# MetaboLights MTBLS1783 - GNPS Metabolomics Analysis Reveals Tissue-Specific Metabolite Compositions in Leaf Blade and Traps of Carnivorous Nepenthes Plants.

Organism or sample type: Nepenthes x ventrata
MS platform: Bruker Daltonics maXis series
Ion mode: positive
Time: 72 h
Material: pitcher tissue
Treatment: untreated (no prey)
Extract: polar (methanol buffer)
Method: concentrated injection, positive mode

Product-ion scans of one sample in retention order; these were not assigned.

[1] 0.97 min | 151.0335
strong (>30%): 66.018 68.982 86.993 105.003 110.008 118.034 123.013 128.019 146.029
medium (5-30%): 44.968 55.937 65.040 66.933 67.023 68.962 68.994 70.979 82.015 88.989 97.996 100.025 101.022 107.003 111.010 112.009 119.038 120.031 124.016 125.008 128.928 129.022 130.015 141.949 146.049 147.031
weak (<5%): 106.002

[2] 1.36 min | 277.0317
strong (>30%): 56.043 82.995 83.918 84.912 88.026 99.044 112.999 113.012 130.052 137.041 144.971 146.023 155.017 156.021 157.025 157.062 158.993 159.015 162.965 165.015 166.028 166.092 177.006 183.052 186.035 186.048 189.017 192.056 217.015 227.044

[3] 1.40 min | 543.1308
strong (>30%): 543.131
medium (5-30%): 85.028 98.975 159.942 167.020 169.033 172.016 182.971 184.003 184.072 191.043 197.079 215.041 221.057 224.044 230.990 240.999 297.001 298.937 327.027 345.052 363.066 365.102 380.981 383.019 395.084 396.994 409.014 541.128
weak (<5%): 129.063 201.015 295.004 381.078 382.921 526.166 541.182

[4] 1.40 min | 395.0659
strong (>30%): 101.008 169.034 275.024 287.023
medium (5-30%): 82.997 94.997 111.004 113.008 119.017 120.927 127.024 127.045 131.018 137.019 141.038 145.032 155.019 156.021 159.012 159.051 163.002 168.996 171.032 173.071 185.032 187.043 195.010 199.044 207.012 213.019 224.896 276.026 277.027 293.032 305.037 395.069

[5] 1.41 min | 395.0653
strong (>30%): 101.009 169.034 275.025
medium (5-30%): 99.029 109.012 111.004 113.007 114.009 119.018 123.003 125.006 127.025 131.019 137.020 141.035 143.018 153.002 155.016 156.023 159.052 161.029 173.028 187.043 195.012 199.042 201.023 203.041 225.027 243.034 257.014 276.027 287.024 288.027 293.033 305.025 395.062

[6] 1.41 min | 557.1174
strong (>30%): 143.019 169.034 185.028 245.049 275.024 395.067 557.119
medium (5-30%): 102.062 141.041 155.018 165.036 167.020 171.015 171.033 181.034 183.054 189.061 195.014 199.026 201.044 213.025 225.024 227.041 231.033 249.048 257.016 271.068 275.064 280.043 305.037 334.078 337.043 359.049 377.059 396.064 539.112

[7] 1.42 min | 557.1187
strong (>30%): 143.020 155.020 245.051 275.026 395.068 557.120
medium (5-30%): 83.043 144.020 153.043 157.034 167.018 169.035 171.014 185.031 187.026 187.042 197.027 202.990 203.037 204.090 209.027 209.066 213.026 217.043 225.022 227.042 231.035 247.047 257.012 263.062 287.026 305.032 375.006 377.052 377.082 396.064

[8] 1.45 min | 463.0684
strong (>30%): 180.974 198.984 301.015
medium (5-30%): 143.016 162.969 163.966 167.019 179.017 181.039 181.973 182.978 190.969 198.961 200.984 204.972 210.964 210.987 216.969 222.985 226.979 240.998 245.053 252.027 257.050 261.001 290.291 292.998 300.925 302.019 307.988 343.006 343.032 344.033 356.957 385.046 440.994

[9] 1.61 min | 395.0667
strong (>30%): 275.025
medium (5-30%): 94.996 98.990 99.028 101.008 111.003 113.008 114.054 119.017 123.000 126.989 127.028 137.015 141.039 142.965 143.018 150.032 159.055 161.014 169.032 171.011 171.033 173.028 174.041 179.018 189.065 195.012 206.890 207.006 211.047 213.024 277.009 287.024 289.024 307.026 395.063

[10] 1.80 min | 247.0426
strong (>30%): 98.984
medium (5-30%): 53.939 80.972 82.997 85.029 117.040 118.048 128.038 129.002 149.958 158.085 171.047 173.017 191.970 193.049 196.021 229.030 247.043
weak (<5%): 133.034 146.043 159.028

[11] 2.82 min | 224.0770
strong (>30%): 101.025 143.033
medium (5-30%): 55.053 93.069 111.005 113.072 119.032 129.019 149.042 156.942 156.984 157.012 158.012 161.047 167.038 171.031 207.947

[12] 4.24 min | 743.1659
strong (>30%): 139.039
medium (5-30%): 123.043 140.042 147.045 153.021 163.040 179.034 213.054 215.074 227.033 257.040 259.057 271.059 283.059 284.067 285.068 286.067 287.053 287.074 299.058 300.054 301.075 301.096 302.070 338.086 369.057 403.080 421.094 421.144 433.088 440.108 564.117 592.145 743.159
weak (<5%): 311.049 311.103

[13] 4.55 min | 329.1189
strong (>30%): 329.120
medium (5-30%): 56.058 70.064 93.069 159.002 159.062 159.968 165.982 181.027 222.973
weak (<5%): 150.986 163.142

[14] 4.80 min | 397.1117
strong (>30%): 235.060
medium (5-30%): 151.037 161.060 162.066 217.048 236.064 237.064
weak (<5%): 65.038 86.101 153.024 191.073 193.050 235.107 395.129

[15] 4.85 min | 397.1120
strong (>30%): 235.060
medium (5-30%): 151.038 190.059 193.049 217.052 236.061
weak (<5%): 191.069 194.050

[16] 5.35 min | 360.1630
strong (>30%): 123.043
medium (5-30%): 83.011 85.027 87.046 91.040 117.035 144.102 145.046 157.063 163.075 181.083 287.882 293.893
weak (<5%): 146.930

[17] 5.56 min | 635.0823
strong (>30%): 343.997 345.005 482.027 483.040
medium (5-30%): 123.045 166.951 178.976 204.968 210.966 224.213 224.995 228.975 235.947 255.152 270.213 277.015 301.979 302.987 314.993 316.000 317.009 318.021 318.997 326.991 327.991 332.006 338.997 341.991 344.036 354.994 355.992 359.027 360.035 361.022 375.016 500.043

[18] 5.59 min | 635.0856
strong (>30%): 343.998 345.006 483.033
medium (5-30%): 121.034 123.043 151.041 209.951 211.966 224.990 229.985 240.146 245.027 246.974 258.965 276.009 288.001 301.005 314.998 319.016 324.980 325.986 326.989 328.000 343.011 346.007 357.003 362.010 367.026 465.013 482.027 484.042 497.054 498.058 509.074 510.057 635.090

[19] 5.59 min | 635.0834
strong (>30%): 343.997 345.006 483.034
medium (5-30%): 123.041 139.037 199.069 210.968 214.955 220.957 224.982 229.992 237.958 286.995 292.001 301.984 302.999 314.995 317.014 326.998 329.977 355.030 355.995 357.010 358.008 359.026 361.002 363.015 364.020 364.993 482.032 484.041 496.043 496.062 497.055 499.058 501.045

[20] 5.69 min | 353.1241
strong (>30%): 191.069
medium (5-30%): 121.043 190.862 192.074 192.101 193.111 219.026 256.072 263.053 291.050
weak (<5%): 91.053 175.097 199.020 301.128

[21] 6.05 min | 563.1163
strong (>30%): 163.041 259.059 271.060 393.096 563.116
medium (5-30%): 81.032 117.045 118.030 123.044 138.028 143.047 145.029 149.056 153.018 155.056 164.042 187.044 189.016 194.867 201.052 214.053 216.069 217.042 237.098 241.047 244.068 247.062 260.065 289.073 301.090 313.082 355.087 367.053 394.102 411.110 412.114

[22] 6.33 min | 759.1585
strong (>30%): 302.995 341.008 407.043 435.050
medium (5-30%): 156.961 216.980 237.995 259.993 260.984 261.994 263.002 271.985 273.003 276.979 277.029 278.996 303.999 305.012 313.019 314.993 317.009 329.010 331.022 332.026 339.998 342.013 347.019 389.031 406.047 408.040 417.042 436.052 597.102 598.114 599.108 759.161

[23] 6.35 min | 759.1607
strong (>30%): 302.996 341.013 407.043 435.053 597.105
medium (5-30%): 102.011 216.981 261.179 262.306 262.998 263.033 270.985 271.988 272.994 275.001 275.999 278.993 279.999 304.000 304.716 305.006 313.022 319.022 329.008 330.012 335.016 342.012 353.006 359.021 408.037 409.046 417.033 436.050 598.102 759.160
weak (<5%): 343.001

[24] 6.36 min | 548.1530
strong (>30%): 85.029 229.019 277.065 372.097
medium (5-30%): 51.928 61.027 91.037 97.027 98.985 109.027 129.014 137.060 145.084 161.061 170.994 191.069 213.857 219.018 227.002 227.025 233.014 234.989 247.023 247.084 253.016 254.989 266.046 271.029 283.017 301.032 372.149 373.105 391.062 409.083 410.085 413.066

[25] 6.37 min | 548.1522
strong (>30%): 372.096
medium (5-30%): 55.020 57.032 69.032 85.028 97.027 98.977 99.043 109.029 115.037 124.989 142.999 145.048 149.027 170.045 191.072 213.992 219.022 226.998 229.020 247.029 265.032 268.780 271.035 277.065 279.062 291.068 300.076 302.990 372.138 373.099 374.093 391.070 392.069 394.071 408.977

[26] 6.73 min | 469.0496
strong (>30%): 153.018
medium (5-30%): 154.021 162.968 179.791 180.044 180.094 208.946 221.065 257.050 271.057 287.060 306.946 316.005 358.972 382.984 410.091 412.099 416.996 420.994 437.026 463.016 464.019 465.029
weak (<5%): 406.116

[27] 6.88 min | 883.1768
strong (>30%): 123.045 153.018 271.061
medium (5-30%): 79.019 139.036 151.034 163.035 231.025 259.058 272.078 272.104 273.991 283.063 287.059 288.062 289.069 295.055 299.056 301.065 303.046 311.058 325.073 331.056 393.096 393.170 409.097 410.084 411.089 421.092 422.092 441.077 444.095 447.057 549.104 563.117 595.094

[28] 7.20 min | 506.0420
strong (>30%): 303.050
medium (5-30%): 85.026 87.044 99.005 131.033 137.025 159.049 182.805 219.062 228.067 229.054 293.001 303.113 304.053 305.044 338.955 372.994 374.775 374.978 375.987 376.993 384.071 384.976 385.977 387.997 388.955 390.977 447.991 452.980 453.987 455.007 468.055 469.002 472.001 479.085 480.089

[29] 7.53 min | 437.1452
strong (>30%): 107.048
medium (5-30%): 77.036 85.030 99.067 111.006 121.029 125.026 139.038 151.043 163.035 191.028 205.085 211.061 215.034 221.028 229.065 245.020 250.008 259.056 273.021 289.797 290.046 299.096 300.089 301.138 308.057 308.115 309.062 317.101 318.111 335.094 341.107 342.114 353.102 383.111 419.127

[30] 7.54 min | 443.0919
strong (>30%): 139.037 153.017
medium (5-30%): 79.021 123.044 124.048 125.021 127.037 140.041 147.035 151.040 154.021 155.024 169.059 178.973 179.035 179.056 180.041 183.045 205.084 242.049 271.061 273.068 274.078 287.052 288.070 291.094 330.971 331.045 332.053 333.043
